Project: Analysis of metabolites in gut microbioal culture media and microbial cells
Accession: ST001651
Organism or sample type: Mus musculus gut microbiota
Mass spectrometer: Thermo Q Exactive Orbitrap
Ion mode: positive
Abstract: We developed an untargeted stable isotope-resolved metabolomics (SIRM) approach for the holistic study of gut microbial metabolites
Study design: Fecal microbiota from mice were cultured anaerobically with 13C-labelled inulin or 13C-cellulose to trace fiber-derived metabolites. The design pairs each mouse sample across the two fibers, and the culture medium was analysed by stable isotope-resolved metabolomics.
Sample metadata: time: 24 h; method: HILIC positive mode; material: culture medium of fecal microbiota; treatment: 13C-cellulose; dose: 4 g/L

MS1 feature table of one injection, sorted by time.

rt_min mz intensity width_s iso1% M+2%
3.61 251.2588 1.2e7 14 - -
3.61 435.3812 5.9e6 14 - -
3.61 304.2869 5.9e6 13 - -
3.63 269.2693 4.8e7 14 - -
3.63 286.2765 1.6e7 14 - -
3.73 138.0912 1.0e7 16 8 -
3.73 122.0965 8.5e6 26 8 -
3.73 391.2833 6.2e6 14 23 5
3.75 192.1593 1.1e7 14 10 -
3.75 351.3232 8.0e6 10 - -
3.75 231.1700 6.8e6 13 12 -
3.75 366.3341 6.6e6 10 - -
3.78 188.0738 1.1e7 9 9 4
3.80 176.0738 1.9e7 9 8 5
3.82 426.4277 5.4e7 7 - -
3.82 425.4248 3.0e7 7 - -
3.82 214.0496 2.7e7 9 12 -
3.82 110.0603 8.4e6 6 - -
3.82 147.0552 8.1e6 9 - -
3.82 424.4214 7.9e6 9 - -
3.82 300.2892 7.5e6 7 - -
3.85 235.1186 7.8e8 6 12 -
3.85 251.1498 7.0e8 4 13 1
3.85 428.4441 1.1e8 6 - -
3.85 261.1229 8.3e7 7 15 -
3.85 167.0926 7.8e7 4 8 8
3.85 237.1342 6.8e7 4 - -
3.85 427.4407 6.0e7 6 - -
3.85 221.1104 6.0e7 6 15 6
3.85 269.1061 3.9e7 4 - -
3.85 202.1799 2.2e7 6 - -
3.85 285.1339 1.8e7 4 - -
3.85 245.0953 1.7e7 6 14 -
3.85 440.4071 1.3e7 6 - -
3.85 302.3048 1.3e7 6 18 -
3.85 242.1132 1.3e7 7 - -
3.85 400.3567 1.0e7 6 29 -
3.85 102.0917 1.0e7 4 - -
3.85 202.1436 9.0e6 6 - -
3.85 252.1470 8.4e6 4 - -
3.85 147.0763 8.2e6 6 - -
3.85 161.0920 8.2e6 4 - -
3.85 197.1283 8.1e6 11 7 -
3.85 208.1542 8.0e6 6 - -
3.85 100.0760 7.8e6 51 - -
3.85 328.2224 7.8e6 6 - -
3.85 86.0606 7.4e6 7 - -
3.85 110.0717 7.1e6 6 - -
3.85 439.4042 7.0e6 6 - -
3.85 171.1127 6.6e6 7 - -
3.85 288.2890 5.7e6 4 - -
3.87 242.1495 7.5e7 6 11 -
3.87 228.1340 6.7e7 6 11 -
3.87 315.0427 5.7e7 6 15 -
3.87 185.0919 5.2e7 7 8 -
3.87 238.1183 3.8e7 9 10 -
3.87 199.1075 3.4e7 6 10 -
3.87 225.1231 2.8e7 6 9 -
3.87 214.1184 2.6e7 6 11 -
3.87 211.1075 2.5e7 6 - -
3.87 171.1490 1.6e7 9 - -
3.87 263.1385 1.5e7 7 16 -
3.87 276.1339 1.5e7 6 17 -
3.87 226.1183 1.4e7 6 - -
3.87 155.0814 1.3e7 7 - -
3.87 197.0919 1.2e7 6 13 -
3.87 360.1911 1.2e7 7 20 -
3.87 126.0550 1.0e7 6 - -
3.87 593.3322 9.6e6 7 43 -
3.87 137.1072 9.4e6 6 - -
3.87 116.0708 8.5e6 14 - -
3.87 127.0866 8.4e6 6 - -
3.87 326.2068 8.0e6 7 - -
3.87 201.1232 7.8e6 7 - -
3.87 410.3257 7.7e6 7 21 -
3.87 162.0582 7.3e6 9 - -
3.87 157.0971 7.1e6 6 - -
3.87 262.1183 6.9e6 6 - -
3.87 140.0817 6.7e6 6 - -
3.87 142.0263 6.3e6 6 - -
3.87 146.0600 6.3e6 6 - -
3.87 125.0711 6.3e6 7 - -
3.87 181.0969 6.2e6 6 - -
3.87 188.1279 6.0e6 9 - -
3.87 183.1127 5.9e6 9 - -
3.87 442.4231 5.6e6 9 - -
3.89 255.1447 4.0e7 9 11 4
3.89 213.1231 8.9e6 9 15 31
3.89 170.0810 7.4e6 10 - -
3.89 231.9587 6.2e6 7 - -
3.92 212.1028 4.6e7 7 9 -
3.92 229.1544 3.0e7 10 12 -
3.92 179.0475 2.2e7 9 - -
3.92 366.2128 2.1e7 10 18 -
3.92 316.1861 1.3e7 10 13 -
3.92 176.0375 1.3e7 9 11 -
3.92 148.0425 8.9e6 9 11 -
3.92 260.0517 6.1e6 7 - -
3.92 150.0493 5.7e6 9 - -
3.94 199.9866 1.8e7 9 5 13
3.94 113.0712 1.1e7 7 - -
3.94 151.9833 9.1e6 9 - -
3.94 227.0811 8.4e6 9 13 -
3.94 195.0763 6.7e6 11 8 -
3.99 146.0269 9.9e7 9 6 10
3.99 86.0970 3.9e7 10 - -
3.99 215.1388 1.3e7 16 10 -
3.99 219.1336 9.9e6 9 9 5
3.99 190.1071 6.7e6 10 10 9
3.99 158.0811 6.4e6 10 - -
4.01 128.0707 2.2e7 9 7 -
4.01 178.0530 1.8e7 9 - -
4.01 180.0597 9.5e6 9 - -
4.04 150.0773 7.4e6 9 - -
4.04 217.0639 7.1e6 10 10 -
4.06 227.1022 1.1e7 11 13 -
4.08 329.1812 6.8e6 20 17 -
4.11 220.1176 3.8e7 11 11 5
4.11 134.0269 3.2e7 11 - -
4.11 141.0657 1.7e7 11 - -
4.11 72.0815 1.3e7 17 6 -
4.11 161.9676 9.2e6 7 - -
4.11 135.0302 7.5e6 11 - -
4.11 397.2185 7.1e6 14 20 -
4.11 229.0638 6.5e6 13 9 6
4.13 178.0982 6.3e6 11 16 -
4.16 133.1054 1.9e7 7 - -
4.18 171.0761 1.2e7 4 11 -
4.18 176.0915 6.0e6 13 - -
4.20 86.0970 6.8e7 6 - -
4.20 191.0482 1.6e7 9 6 5
4.20 161.9676 1.3e7 7 5 9
4.23 168.0145 1.7e7 6 - -
4.23 221.0917 1.1e7 7 12 -
4.23 159.0762 1.0e7 16 7 -
4.23 146.0810 8.8e6 11 7 -
4.23 118.0532 8.6e6 6 - -
4.23 571.2708 8.0e6 11 26 5
4.23 144.0654 7.1e6 13 - -
4.23 99.0556 6.3e6 6 - -
4.25 231.1123 2.7e7 14 15 -
4.25 141.0657 2.2e7 9 - -
4.25 150.9880 8.9e6 21 4 -
4.28 229.0967 9.4e7 11 15 1
4.30 200.1027 2.7e7 10 8 -
4.30 183.0762 2.2e7 10 9 -
4.39 86.0969 1.1e8 9 6 -
4.39 133.1051 2.8e7 17 6 3
4.42 209.1029 1.0e8 13 9 -
4.42 72.0815 1.3e7 16 - -
4.42 121.0842 9.7e6 11 - -
4.42 292.1284 7.4e6 13 15 -
4.47 136.0616 5.3e7 11 - -
4.47 137.0649 1.3e7 10 - -
4.47 138.0683 8.5e6 10 - -
4.54 86.0969 1.1e8 37 0 -
4.58 141.0656 4.0e7 24 - -
4.61 114.0663 2.5e7 10 6 -
4.61 166.0727 9.4e6 11 14 -
4.61 214.0641 6.0e6 39 10 -
4.73 227.0657 5.8e6 11 13 -
4.75 239.1133 4.9e7 16 10 1
4.75 141.0656 4.3e7 11 - -
4.75 126.0661 1.1e7 4 - -
4.75 166.0774 8.6e6 24 - -
4.80 166.0898 2.3e7 6 - -
4.80 70.0658 1.0e7 17 - -
4.80 186.0869 5.9e6 17 8 -
4.85 115.0867 1.9e8 23 5 -
4.85 120.0760 8.0e6 19 - -
4.85 120.0844 7.6e6 31 - -
4.87 107.0494 6.8e6 13 - -
4.89 118.0653 9.2e6 23 - -
4.92 126.0662 1.1e8 11 6 -
4.92 167.0833 1.1e7 30 - -
4.94 166.0860 2.4e9 30 11 -
4.94 120.0808 1.3e9 30 0 -
4.94 149.0596 4.0e7 30 11 -
4.94 89.1078 1.1e7 13 - -
4.96 121.0841 1.1e8 30 4 -
4.96 131.0491 2.5e7 27 11 -
4.96 103.0545 9.0e6 29 - -
4.99 166.1422 5.8e6 23 8 -
5.04 72.0815 1.7e7 33 - -
5.08 182.0809 1.5e7 43 14 -
5.08 166.0802 1.2e7 7 - -
5.11 195.0874 5.4e7 14 8 -
5.11 115.0868 2.2e7 9 - -
5.13 137.0457 7.1e6 7 - -
5.13 87.1003 7.0e6 46 - -
5.23 86.0969 2.6e8 6 7 -
5.25 230.1131 3.9e7 14 11 -
5.25 123.0553 2.0e7 23 - -
5.25 159.1126 1.0e7 31 15 -
5.27 86.0969 3.0e8 4 6 -
5.27 141.0656 7.4e7 30 - -
5.27 213.0866 1.0e7 17 - -
5.30 132.0957 9.4e6 13 - -
5.34 86.0969 5.2e8 7 - -
5.37 72.0815 1.7e7 26 - -
5.37 132.0964 1.4e7 14 - -
5.37 156.0766 7.0e6 16 9 21
5.37 239.0513 6.2e6 16 13 9
5.42 216.0975 3.5e7 13 10 -
5.42 212.0948 1.3e7 74 - -
5.42 199.0710 1.2e7 13 10 -
5.42 347.1917 5.7e6 11 19 -
5.46 86.0969 8.6e8 13 - -
5.46 132.1085 8.3e6 24 16 -
5.46 132.0617 8.1e6 31 - -
5.56 132.1018 3.1e9 34 7 -
5.58 133.0990 1.3e7 17 7 -
5.58 86.0943 6.0e6 17 - -
5.61 213.0766 4.2e7 14 12 -
5.61 111.0442 6.1e6 16 - -
5.63 86.0969 7.7e8 24 6 -
5.65 132.1414 5.6e6 48 - -
5.68 120.0809 1.3e7 10 - -
5.68 154.0721 9.5e6 6 - -
5.70 72.0815 1.7e7 19 - -
5.75 118.0864 7.1e7 19 5 -
5.77 69.0706 6.3e6 9 - -
5.84 225.0977 1.1e8 19 10 -
5.84 221.0916 1.4e7 19 - -
5.87 141.0656 1.5e8 19 - -
5.87 154.0721 2.8e7 14 6 -
5.87 130.0863 1.2e7 27 8 -
5.89 72.0815 1.8e7 10 - -
5.89 136.1152 6.4e6 21 - -
5.89 241.1541 5.9e6 26 14 -
5.91 86.0969 6.7e8 6 - -
5.91 89.1078 1.0e7 60 - -
5.94 132.1018 2.0e9 10 7 1
5.94 266.1242 2.9e7 11 13 -
5.94 305.1158 1.5e7 10 12 -
5.94 69.0706 9.6e6 10 - -
5.94 88.1036 7.3e6 20 - -
5.96 86.0970 6.3e8 6 - -
5.96 275.1053 1.1e7 11 11 -
6.03 358.1388 6.7e6 10 - -
6.03 303.9793 6.7e6 7 - -
6.06 142.0629 1.1e7 10 - -
6.06 217.0968 1.0e7 14 - -
6.06 148.0425 6.9e6 10 - -
6.08 141.0657 1.3e9 10 7 -
6.08 123.0554 3.7e8 10 6 -
6.08 87.1003 1.5e7 6 - -
6.10 291.1002 5.1e7 7 10 4
6.10 187.1074 1.0e7 21 9 -
6.10 147.0761 9.6e6 6 13 -
6.10 182.0810 8.6e6 7 - -
6.10 129.0659 7.6e6 4 16 -
6.10 346.1389 6.1e6 9 15 -
6.13 230.1131 1.5e8 7 10 -
6.13 198.0251 1.9e7 7 7 11
6.13 218.1019 7.3e6 7 10 -
6.13 146.0809 6.3e6 9 - -
6.15 86.0969 1.9e8 7 - -
6.15 72.0815 2.2e7 6 - -
6.15 261.0898 2.1e7 9 10 5
6.18 219.0431 7.0e6 10 7 -
6.18 146.0269 6.7e6 10 5 -
6.18 202.0165 6.7e6 7 - -
6.18 139.0501 6.3e6 7 - -
6.18 184.0715 5.7e6 11 12 5
6.20 176.0915 2.8e7 9 6 -
6.20 150.0582 1.5e7 7 5 4
6.20 138.0548 6.5e6 14 8 -
6.22 72.0815 3.8e7 9 - -
6.22 129.1023 2.2e7 10 7 -
6.22 213.1230 5.9e6 34 - -
6.25 177.0868 9.3e6 11 7 4
6.27 127.0503 7.8e6 10 5 -
6.32 119.0897 7.2e6 11 - -
6.34 216.0976 8.6e7 14 8 -
6.34 199.0711 4.9e7 14 8 1
6.34 180.0765 7.5e6 10 10 -
6.37 72.0815 8.2e7 9 - -
6.37 252.1086 4.5e7 23 11 -
6.37 86.0969 2.4e7 6 - -
6.37 205.0968 6.4e6 10 10 -
6.37 178.0166 5.6e6 17 6 5
6.39 194.0809 8.8e6 11 16 -
6.39 122.0997 6.4e6 9 - -
6.44 141.0657 5.9e7 6 7 -
6.44 123.0554 1.8e7 6 6 -
6.44 76.0949 6.2e6 6 - -
6.51 120.0929 3.4e7 7 - -
6.51 182.0301 1.2e7 11 6 9
6.51 145.0970 6.0e6 21 17 -
6.56 74.0882 1.6e7 13 11 -
6.58 72.0815 3.3e8 11 - -
6.58 132.1018 5.2e7 6 - -
6.58 120.0929 3.4e7 9 15 -
6.60 72.0815 3.0e8 14 - -
6.60 122.0997 2.1e7 20 - -
6.63 133.0606 1.1e7 6 - -
6.65 118.0863 1.0e9 9 - -
6.65 148.0966 3.1e7 20 7 -
6.65 76.0948 1.4e7 16 - -
6.65 202.0819 8.3e6 13 - -
6.68 260.1236 7.8e6 14 11 -
6.70 230.1131 4.1e7 14 9 -
6.72 72.0815 5.4e8 4 0 -
6.72 133.0607 1.9e7 10 5 -
6.75 132.1018 5.8e7 11 - -
6.75 141.0657 1.3e7 6 - -
6.77 76.0948 1.6e7 7 - -
6.77 115.0505 7.9e6 14 - -
6.82 118.0864 1.9e9 19 0 -
6.82 72.0815 7.8e8 20 0 -
6.82 243.1084 2.1e7 13 12 -
6.82 182.0810 8.6e6 13 11 -
6.84 130.0862 1.9e8 17 7 -
6.84 119.0896 1.0e8 24 8 -
6.84 73.0848 3.5e7 24 - -
6.84 123.1030 3.1e7 9 - -
6.84 170.0922 7.5e6 16 5 -
6.87 116.0709 1.0e7 9 - -
6.89 118.0823 1.3e7 19 - -
6.89 194.0808 8.3e6 13 12 -
6.89 119.0835 7.3e6 21 - -
6.91 123.1031 2.2e7 10 - -
6.94 122.0997 1.7e7 16 - -
6.94 246.1808 7.3e6 30 - -
6.98 72.0815 3.7e8 4 - -
7.01 360.6864 5.7e6 13 40 -
7.03 72.0815 2.1e8 6 - -
7.03 146.1174 6.8e6 13 - -
7.06 132.1018 5.2e7 14 - -
7.06 86.0970 1.1e7 20 - -
7.17 70.0659 1.2e7 10 5 -
7.25 116.0708 2.3e8 17 0 -
7.25 117.0741 1.3e7 10 8 -
7.25 70.0659 1.3e7 9 - -
7.25 185.0555 6.2e6 13 8 -
7.27 173.0919 1.6e7 17 7 -
7.27 202.0820 1.0e7 11 7 -
7.29 263.0691 8.2e7 27 10 4
7.34 182.0914 2.9e7 54 9 -
7.36 160.0967 1.0e7 11 9 9
7.36 143.0814 8.0e6 11 - -
7.36 305.1337 7.3e6 13 16 -
7.36 74.0971 6.1e6 39 - -
7.39 147.0439 8.8e6 6 - -
7.44 191.1298 9.7e6 20 9 -
7.46 158.0923 1.9e8 14 6 -
7.46 143.0815 1.2e7 14 7 -
7.46 189.1231 1.1e7 19 14 -
7.51 146.1174 1.9e7 11 - -
7.55 72.0815 6.0e7 17 - -
7.60 582.3234 4.1e7 16 31 6
7.60 86.0970 1.4e7 16 - -
7.63 182.0811 1.1e9 24 11 1
7.63 165.0545 2.7e8 24 10 1
7.63 136.0756 1.6e8 26 10 -
7.63 123.0442 7.5e7 24 - -
7.63 119.0493 3.8e7 24 9 -
7.63 147.0439 3.4e7 14 11 -
7.63 190.1075 5.6e6 26 - -
7.65 363.1542 7.6e6 21 - -
7.67 120.0809 5.9e6 6 - -
7.70 147.0439 3.1e7 11 12 -
7.70 133.0608 8.8e6 30 - -
7.72 160.1331 4.8e7 16 8 -
7.72 89.1078 2.9e7 26 - -
7.72 134.0811 9.3e6 16 - -
7.72 182.0744 7.3e6 26 - -
7.75 115.0504 1.3e7 11 - -
7.75 74.0971 7.9e6 7 - -
7.77 148.0967 8.1e7 24 6 -
7.77 146.1175 6.2e7 16 8 -
7.79 194.0446 7.0e6 31 - -
7.84 72.0815 5.8e7 17 - -
7.84 104.0709 4.0e7 7 - -
7.84 327.0130 8.3e6 17 9 14
7.84 274.0916 7.0e6 17 12 -
7.84 210.0793 6.6e6 29 11 6
7.86 260.1236 3.5e7 14 10 -
7.89 106.0776 7.2e6 7 - -
7.94 104.0709 8.7e7 6 - -
7.94 115.0504 5.7e7 14 5 1
7.94 90.0554 2.0e7 14 3 -
7.94 214.1183 1.1e7 21 10 -
7.94 130.1590 5.8e6 26 - -
7.96 132.1019 8.2e7 6 6 -
7.96 133.0607 6.9e7 14 4 -
7.96 166.0861 6.2e7 6 11 -
7.96 120.0809 3.5e7 6 7 -
7.96 235.1185 2.6e7 7 11 -
7.96 86.0970 2.0e7 6 5 -
7.96 118.0864 1.9e7 26 - -
7.96 251.1497 9.5e6 9 - -
7.96 141.0657 7.8e6 6 - -
7.96 134.1175 6.7e6 30 6 -
7.96 369.1998 6.1e6 16 34 -
7.98 216.0976 1.0e7 11 10 -
8.01 289.9638 1.5e7 13 5 16
8.08 104.0709 1.4e8 14 7 14
8.08 107.0810 6.5e6 19 9 -
